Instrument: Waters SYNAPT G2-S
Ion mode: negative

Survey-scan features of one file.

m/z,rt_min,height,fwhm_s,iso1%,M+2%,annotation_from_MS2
227.129,6.74,1.5e4,17,-,-,
462.284,6.74,9.0e3,17,38,18,
249.112,6.74,7.1e3,17,-,-,
471.258,6.74,6.1e3,17,-,-,
674.318,6.74,4.4e3,20,-,-,
495.183,6.74,4.3e3,17,-,-,
437.179,6.74,4.2e3,29,-,-,
391.233,6.74,3.1e3,16,-,-,
473.274,6.74,2.2e3,49,31,-,
435.223,6.80,4.6e4,16,-,-,
481.206,6.80,4.0e4,16,-,-,
594.363,6.80,1.6e4,12,-,-,
271.155,6.80,9.0e3,16,-,-,
225.113,6.80,8.9e3,29,-,-,
457.206,6.80,8.4e3,24,24,-,
193.035,6.80,5.3e3,20,-,-,
438.158,6.80,4.4e3,20,-,-,
405.211,6.80,3.7e3,29,25,-,
441.175,6.80,3.2e3,17,-,-,
349.201,6.80,3.2e3,29,-,-,
471.222,6.80,3.0e3,41,-,-,
285.170,6.80,2.0e3,58,-,-,
519.315,6.80,2.0e3,24,-,-,
453.248,6.80,1.9e3,57,32,-,
613.357,6.88,5.8e4,20,-,-,
565.300,6.88,3.6e4,17,32,-,
509.274,6.88,8.1e3,29,-,-,
407.279,6.88,7.4e3,17,-,-,
587.281,6.88,5.6e3,29,-,-,
443.227,6.88,4.5e3,53,32,-,
455.227,6.88,3.2e3,44,38,-,
485.274,6.88,3.2e3,46,38,-,
440.174,6.88,3.0e3,25,-,-,
333.156,6.88,2.6e3,24,-,-,
507.259,6.88,1.9e3,29,-,-,
567.316,6.94,9.3e4,13,29,-,
378.101,6.94,9.2e4,12,-,-,C18H20NO6S-
583.311,6.94,4.2e4,17,31,-,
446.290,6.94,1.5e4,22,-,-,
589.298,6.94,1.4e4,22,-,-,
